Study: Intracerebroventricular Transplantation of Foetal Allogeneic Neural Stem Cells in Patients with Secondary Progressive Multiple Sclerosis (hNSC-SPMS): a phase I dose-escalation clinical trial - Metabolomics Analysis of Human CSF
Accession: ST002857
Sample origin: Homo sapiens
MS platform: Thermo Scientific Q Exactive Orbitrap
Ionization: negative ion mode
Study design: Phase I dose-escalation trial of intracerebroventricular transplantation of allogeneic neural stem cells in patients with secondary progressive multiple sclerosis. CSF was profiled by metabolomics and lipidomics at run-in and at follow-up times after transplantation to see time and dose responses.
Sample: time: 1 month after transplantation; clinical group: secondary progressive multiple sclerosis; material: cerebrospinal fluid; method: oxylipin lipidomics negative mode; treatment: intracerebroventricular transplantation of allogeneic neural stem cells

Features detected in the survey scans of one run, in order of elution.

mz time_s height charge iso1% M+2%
515.0514 336 3.4e4 - - -
159.8928 336 3.2e4 - - -
538.1852 336 3.1e4 - - -
383.1022 336 3.1e4 - - -
145.0858 336 2.3e4 - - -
285.2068 336 2.2e4 - - -
303.2328 337 1.1e5 - - -
269.2121 337 9.3e4 1 22 -
351.2517 337 2.7e4 - - -
470.1977 337 7.8e4 - - -
283.2642 337 2.2e5 - - -
253.2171 337 1.3e5 - - -
473.2807 338 2.7e5 1 39 -
339.0017 338 1.9e5 - - -
281.0158 338 1.7e5 - - -
115.4045 338 1.5e5 - - -
208.9755 338 1.5e5 - - -
525.1111 338 1.4e5 - - -
301.0055 338 1.3e5 - - -
537.4168 338 1.2e5 - - -
461.3836 338 9.2e4 - - -
283.9944 338 7.6e4 - - -
323.2203 338 6.5e4 - - -
115.0387 338 5.4e4 - - -
282.9946 338 3.0e5 - - -
301.0229 338 2.9e5 - - -
431.1229 338 1.9e5 - - -
393.0702 338 1.7e5 - - -
653.0886 338 1.7e5 - - -
120.8254 338 1.5e5 - - -
639.1273 338 1.5e5 - - -
640.1278 338 1.2e5 - - -
241.2169 338 1.1e5 - - -
375.0590 338 9.7e4 - - -
340.0004 338 8.6e4 - - -
226.9864 338 7.7e4 - - -
120.9416 338 7.3e4 - - -
355.0326 338 7.3e4 - - -
120.9594 338 6.3e4 - - -
345.0324 338 5.6e4 - - -
565.1642 338 2.6e5 1 59 -
524.1093 338 2.4e5 - - -
460.8408 338 1.7e5 1 41 -
529.1035 338 1.7e5 - - -
549.1303 338 1.7e5 - - -
537.1332 338 1.6e5 1 55 -
505.9464 338 1.4e5 - - -
633.0571 338 1.4e5 - - -
560.1478 338 9.7e4 - - -
191.0189 339 7.5e4 - - -
338.9910 339 5.1e4 - - -
449.0446 340 1.3e5 1 42 -
195.0142 340 5.6e4 - - -
377.0030 340 5.1e4 - - -
312.1720 340 4.0e4 - - -
525.0771 340 8.1e4 - - -
537.0772 340 7.6e4 - - -
567.1607 340 6.7e4 - - -
495.0479 340 6.0e4 - - -
570.0885 340 3.3e4 - - -
544.1533 340 2.8e4 - - -
467.3743 340 6.4e4 - - -
265.1477 340 4.6e4 - - -
727.0840 341 1.8e5 1 60 -
313.6570 341 2.5e5 - - -
165.2614 341 2.5e5 - - -
725.0864 341 2.2e5 - - -
509.0106 341 1.9e5 1 39 37
726.0869 341 1.8e5 - - -
367.2638 341 6.8e4 - - -
418.9597 341 5.1e4 - - -
433.1028 341 3.0e5 1 22 -
359.0837 341 2.9e5 - - -
300.0428 341 2.9e5 1 10 -
707.0756 341 2.4e5 1 69 74
136.0466 341 2.3e5 - - -
581.0496 341 2.0e5 1 44 -
167.0191 341 2.0e5 - - -
285.0648 341 1.7e5 - - -
211.0456 341 1.5e5 - - -
672.1481 341 1.5e5 - - -
490.9975 341 1.4e5 - - -
238.6727 341 1.2e5 - - -
717.1063 341 1.2e5 1 63 -
222.6794 341 1.2e5 - - -
223.3745 341 1.0e5 - - -
734.0955 341 9.3e4 - - -
133.0677 341 9.3e4 - - -
239.4441 341 9.1e4 - - -
243.0530 341 8.9e4 - - -
227.0215 341 8.3e4 - - -
211.0633 341 8.0e4 - - -
313.4970 341 7.9e4 - - -
583.0278 341 7.6e4 - - -
283.0857 341 7.0e4 - - -
118.9610 341 5.9e4 - - -
340.2033 341 5.3e4 - - -
326.1873 341 4.9e4 - - -
713.2019 341 4.8e4 - - -
489.2779 341 4.5e4 - - -
117.9273 341 3.6e4 - - -
657.9102 341 3.2e4 - - -
315.0574 342 2.2e5 - - -
699.1861 342 2.1e5 1 56 49
210.0656 342 1.0e5 - - -
312.5068 342 8.8e4 - - -
164.8209 342 8.7e4 - - -
301.0409 342 4.5e4 - - -
313.6538 342 3.0e5 - - -
165.2599 342 3.0e5 - - -
499.3646 342 5.3e4 - - -
378.2758 342 4.5e4 - - -
702.1847 342 2.8e4 - - -
745.1172 342 9.4e4 - - -
746.1185 342 7.5e4 1 68 -
595.1015 342 6.0e4 - - -
422.1904 342 5.9e4 - - -
159.8927 342 2.4e4 - - -
101.9323 342 1.9e4 - - -
449.0622 343 2.4e4 - - -
524.1107 343 2.1e4 - - -
491.3592 343 2.0e4 - - -
270.1461 343 2.0e4 - - -
544.1532 343 2.0e4 - - -
475.1313 344 2.7e5 1 38 27
375.0245 344 2.0e4 - - -
521.1368 344 1.2e5 1 47 22
613.0758 344 1.1e5 1 57 35
795.1475 345 1.3e5 - - -
797.1458 345 1.1e5 1 57 36
796.1483 345 1.1e5 - - -
785.0540 345 6.4e4 1 72 80
432.0322 345 3.3e4 - - -
433.0291 345 2.0e4 - - -
659.0268 345 2.1e5 1 55 45
669.1204 345 1.2e5 - - -
734.0653 345 1.0e5 1 49 -
641.0142 345 5.0e4 1 52 36
701.0737 345 2.7e4 - - -
248.1403 345 2.1e4 - - -
445.3324 345 1.9e4 - - -
597.0802 346 9.5e4 1 55 44
235.1197 346 2.2e4 - - -
651.1051 346 3.0e5 1 30 -
696.1468 346 2.3e5 1 66 48
701.1657 346 1.9e5 1 64 29
589.0698 346 1.3e5 1 27 -
710.1652 346 1.1e5 1 45 -
695.1655 346 1.1e5 - - -
699.1483 346 1.1e5 1 56 -
771.1161 346 6.6e4 1 79 90
681.1511 346 6.2e4 - - -
716.1821 346 2.6e4 - - -
232.9243 346 2.5e4 - - -
158.0450 346 2.0e4 - - -
156.9799 346 1.9e4 - - -
423.0093 346 1.5e5 1 30 -
304.9642 346 1.3e5 - - -
347.0111 346 1.3e5 - - -
539.0926 346 1.1e5 1 37 -
538.0954 346 1.0e5 - - -
522.3235 346 1.0e5 1 50 -
465.0563 346 9.6e4 1 38 -
571.1112 346 6.1e4 1 58 67
519.8366 346 5.8e4 - - -
739.1912 346 5.3e4 - - -
274.9718 346 4.8e4 - - -
389.0583 346 4.8e4 - - -
477.3429 346 3.8e4 - - -
715.1811 346 3.5e4 - - -
683.1475 346 3.4e4 - - -
305.9634 346 2.7e4 - - -
393.0169 346 2.7e4 - - -
736.0629 346 2.5e4 - - -
343.0527 347 5.0e4 - - -
415.0921 347 3.9e4 - - -
680.1545 347 3.7e4 - - -
687.1137 347 3.1e4 - - -
719.1491 347 2.0e5 1 62 78
593.4787 347 4.5e4 - - -
414.9978 347 2.9e4 - - -
174.0299 347 2.2e4 - - -
733.0652 347 2.2e5 - - -
165.2605 347 1.8e5 - - -
164.8209 347 1.0e5 - - -
746.1684 347 5.0e4 1 61 -
301.0056 347 2.6e4 - - -
179.0191 347 2.1e4 - - -
240.0636 348 2.4e5 - - -
164.8179 348 1.8e5 - - -
711.0719 348 1.2e5 1 33 -
756.1145 348 1.1e5 - - -
210.0657 348 9.2e4 - - -
211.0457 348 7.1e4 - - -
169.0336 348 4.8e4 - - -
755.1321 348 4.4e4 - - -
150.9877 348 3.9e4 - - -
773.2040 348 3.8e4 - - -
118.9612 348 3.2e4 - - -
581.0491 348 2.9e5 1 48 41
734.0956 348 1.8e5 1 47 48
490.9964 348 1.4e5 - - -
757.1142 348 9.3e4 - - -
758.1144 348 7.7e4 - - -
599.0602 348 4.8e4 - - -
492.9960 348 3.7e4 - - -
741.1169 348 3.7e4 - - -
640.1287 348 3.1e4 - - -
433.0115 348 2.4e4 - - -
323.2204 348 2.2e4 - - -
641.1067 348 2.9e5 1 59 40
447.0640 348 1.1e5 1 31 -
357.0138 349 1.1e5 - - -
595.4943 349 9.3e4 1 49 -
403.3062 349 7.2e4 - - -
417.0713 349 2.0e4 - - -
721.1268 349 4.9e4 - - -
565.1085 349 2.2e4 - - -
685.1517 349 1.3e5 1 62 46
668.1419 349 1.1e5 - - -
723.1257 349 5.7e4 - - -
667.1415 350 1.6e5 - - -
793.1691 350 1.1e5 1 80 103
222.6794 350 9.1e4 - - -
239.4444 350 8.0e4 - - -
238.6726 350 7.7e4 - - -
579.0699 350 2.0e5 1 46 31
625.1484 350 1.9e5 - - -
715.1257 350 1.7e5 1 63 -
797.1264 350 1.4e5 1 65 70
761.1497 350 1.4e5 1 63 51
626.1493 350 1.3e5 1 65 -
655.0662 350 1.1e5 - - -
223.3748 350 9.5e4 - - -
283.0857 350 7.7e4 - - -
491.9977 350 7.3e4 - - -
581.1046 350 7.3e4 - - -
657.0665 350 5.8e4 - - -
243.0531 350 4.5e4 - - -
565.0155 350 4.3e4 - - -
463.0589 350 4.3e4 - - -
584.0468 350 4.2e4 - - -
206.9963 350 3.6e4 - - -
159.0401 350 3.5e4 - - -
656.0689 350 7.9e4 - - -
729.0868 350 2.5e4 - - -
657.1584 351 2.1e5 1 44 15
161.0822 351 2.3e4 - - -
126.0183 351 2.2e4 - - -
435.0820 352 3.4e4 - - -
713.0542 352 3.1e4 - - -
609.1530 352 2.2e4 - - -
226.1081 352 2.3e4 - - -
156.0192 352 2.0e4 - - -
779.1158 353 1.2e5 1 63 92
283.2642 353 1.1e5 - - -
131.0701 353 2.1e4 - - -
217.0977 353 2.1e4 - - -
174.0412 353 2.0e4 - - -
773.2060 354 3.8e4 1 72 -
141.0295 354 2.2e4 - - -
653.0863 354 2.9e5 1 52 38
719.1491 354 1.2e5 1 67 90
752.1941 354 8.5e4 1 75 51
563.1293 354 6.6e4 - - -
767.2090 354 5.1e4 - - -
768.1898 354 4.8e4 - - -
766.2090 354 3.8e4 - - -
212.0823 354 2.6e4 - - -
567.0883 354 2.3e5 1 54 31
200.0458 355 2.3e4 - - -
219.0770 355 2.2e4 - - -
224.0314 355 1.1e5 - - -
667.1418 355 7.7e4 - - -
669.1425 355 2.7e4 - - -
120.0078 355 2.7e4 - - -
417.0716 355 2.0e4 - - -
727.1085 355 4.1e4 - - -
140.0453 355 2.9e4 - - -
722.1480 356 5.4e4 - - -
449.3125 356 2.5e4 - - -
256.1300 356 2.3e4 - - -
214.0616 356 2.2e4 - - -
283.0857 356 2.6e4 - - -
491.3592 357 4.4e4 - - -
211.0727 357 2.0e4 - - -
243.0885 357 1.9e4 - - -
225.0072 357 1.9e4 - - -
767.5320 358 3.4e4 - - -
297.1528 358 2.5e4 - - -
200.0930 358 2.0e4 - - -
212.1034 358 2.0e4 - - -
272.1504 358 2.0e4 - - -
201.0663 358 2.3e4 - - -
178.0866 358 2.0e4 - - -
205.0611 359 2.1e4 - - -
142.0147 359 2.0e4 - - -
781.5475 359 4.1e4 - - -
115.9194 359 2.9e4 - - -
196.0509 359 1.9e4 - - -
795.5633 359 4.3e4 - - -
473.3997 359 3.4e4 - - -
769.5474 359 3.2e4 - - -
108.0077 360 2.2e4 - - -
202.1078 360 2.0e4 - - -
214.1081 360 2.2e4 - - -
214.0616 360 1.9e4 - - -
208.0973 361 2.3e4 - - -
168.0193 361 1.9e4 - - -
187.0504 361 2.2e4 - - -
186.0413 361 2.4e4 - - -
231.1134 361 2.1e4 - - -
126.0184 362 2.4e4 - - -
174.0411 363 2.3e4 - - -
153.0294 363 2.3e4 - - -
202.0727 363 2.1e4 - - -
180.0560 363 2.5e4 - - -
229.0727 363 2.4e4 - - -
201.0662 363 2.0e4 - - -
200.0929 364 2.2e4 - - -
127.0389 365 1.9e4 - - -
224.1035 365 2.5e4 - - -
189.0410 365 2.4e4 - - -
226.1193 365 2.1e4 - - -
119.0431 365 2.1e4 - - -
148.0584 365 2.1e4 - - -
233.1291 366 2.2e4 - - -
117.0081 366 2.0e4 - - -
159.0401 366 3.4e4 - - -
265.1557 366 2.9e4 - - -
141.0296 366 2.4e4 - - -
170.1177 366 2.4e4 - - -
213.1239 366 2.2e4 - - -
212.1034 366 2.1e4 - - -
248.1039 366 1.9e4 - - -
112.0754 367 2.4e4 - - -
184.0873 367 2.0e4 - - -
198.0414 367 2.4e4 - - -
163.0696 367 2.1e4 - - -
242.0933 367 2.0e4 - - -
120.0271 368 2.6e4 - - -
175.0696 368 2.3e4 - - -
145.0585 368 2.2e4 - - -
153.0294 368 2.1e4 - - -
114.0740 368 1.9e4 - - -
134.0110 369 2.5e4 - - -
160.0615 369 2.0e4 - - -
120.0078 370 2.0e4 - - -
201.0663 370 2.4e4 - - -
160.0697 370 1.9e4 - - -
497.0925 370 3.1e4 - - -
202.0727 370 2.3e4 - - -
201.1026 370 2.1e4 - - -
132.0320 370 2.0e4 - - -
219.0770 371 2.4e4 - - -
160.0392 371 2.0e4 - - -
233.1291 371 2.1e4 - - -
142.0147 372 2.2e4 - - -
165.2604 372 2.1e4 - - -
223.3745 372 2.4e4 - - -
176.0708 372 2.3e4 - - -
272.1504 372 2.2e4 - - -
159.0190 372 2.5e4 - - -
224.1034 372 2.2e4 - - -
127.0389 373 2.5e4 - - -
186.0413 373 2.4e4 - - -
122.0109 373 2.2e4 - - -
618.4772 374 5.2e4 - - -
169.0146 374 2.0e4 - - -
242.0554 374 2.6e4 - - -
272.1506 374 2.2e4 - - -
193.0514 374 2.1e4 - - -
225.0884 374 2.0e4 - - -
224.1286 375 2.5e4 - - -
673.0980 375 2.1e4 - - -
119.0431 375 2.1e4 - - -
153.0295 375 2.1e4 - - -
114.0740 375 2.3e4 - - -
186.0301 375 2.1e4 - - -
224.0933 375 2.1e4 - - -
160.0615 375 2.1e4 - - -
186.0413 376 2.1e4 - - -
161.0538 376 1.9e4 - - -
108.0077 377 2.4e4 - - -
168.0193 377 2.3e4 - - -
165.0199 377 2.2e4 - - -
117.0081 377 2.1e4 - - -
120.0078 377 2.3e4 - - -
196.0510 377 2.1e4 - - -
214.0616 378 2.3e4 - - -
209.0826 378 2.2e4 - - -
132.0321 378 1.9e4 - - -
226.0981 378 1.9e4 - - -
155.0896 378 2.1e4 - - -
208.0972 379 2.4e4 - - -
210.0878 379 2.7e4 - - -
194.0464 379 2.4e4 - - -
248.1039 379 2.2e4 - - -
233.0927 379 2.1e4 - - -
187.0505 379 2.2e4 - - -
